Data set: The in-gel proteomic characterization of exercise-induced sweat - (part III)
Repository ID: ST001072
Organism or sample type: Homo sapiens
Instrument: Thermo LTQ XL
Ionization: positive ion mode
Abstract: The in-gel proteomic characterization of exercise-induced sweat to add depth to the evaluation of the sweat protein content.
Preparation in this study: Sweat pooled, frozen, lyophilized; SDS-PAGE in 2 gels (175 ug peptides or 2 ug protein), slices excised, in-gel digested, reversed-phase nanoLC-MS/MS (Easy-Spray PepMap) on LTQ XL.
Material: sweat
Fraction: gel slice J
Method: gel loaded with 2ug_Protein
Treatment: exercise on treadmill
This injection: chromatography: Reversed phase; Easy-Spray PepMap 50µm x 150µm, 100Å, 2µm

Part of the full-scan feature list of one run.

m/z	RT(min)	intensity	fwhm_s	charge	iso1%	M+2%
421.991	5.87	6.9e2	26	-	-	-
428.841	5.87	5.4e2	23	-	-	-
367.992	5.90	6.9e2	31	-	-	-
375.093	5.98	5.4e2	36	-	-	-
536.164	6.00	7.0e2	22	-	-	-
435.884	6.06	5.8e2	14	-	-	-
448.098	6.09	8.3e2	79	-	-	-
873.201	6.18	7.4e2	76	-	-	-
356.892	6.18	7.4e2	49	-	-	-
358.048	6.23	5.5e2	24	-	-	-
388.892	6.26	5.0e2	19	-	-	-
413.056	6.29	8.3e2	84	-	-	-
1039.269	6.29	7.9e2	120	-	-	-
359.043	6.52	8.8e2	37	-	-	-
581.118	6.52	4.9e2	54	-	-	-
385.346	6.52	4.5e2	48	-	-	-
711.111	6.65	5.9e2	56	-	-	-
431.099	6.72	8.4e2	51	-	-	-
893.229	6.72	8.1e2	105	-	-	-
760.219	6.72	6.7e2	39	-	-	-
366.139	7.00	1.9e3	29	-	-	-
384.149	7.00	1.5e3	21	-	-	-
367.992	7.00	6.0e2	70	-	-	-
405.408	7.00	5.8e2	55	-	-	-
407.424	7.00	5.3e2	26	-	-	-
517.158	7.00	5.3e2	52	-	-	-
406.131	7.29	5.2e3	39	1	16	-
437.211	7.29	1.4e3	17	-	-	-
390.136	7.29	1.3e3	21	-	-	-
452.869	7.36	1.1e3	19	-	-	-
448.098	7.36	7.1e2	15	-	-	-
834.237	7.36	6.2e2	19	-	-	-
351.362	7.36	5.8e2	117	-	-	-
388.121	7.40	5.4e3	19	-	-	-
366.174	7.40	2.0e3	23	-	-	-
376.898	7.40	1.2e3	19	-	-	-
541.120	7.40	8.6e2	13	-	-	-
508.248	7.40	6.0e2	15	-	-	-
413.265	7.43	5.1e3	33	1	27	-
454.866	7.43	6.5e2	61	-	-	-
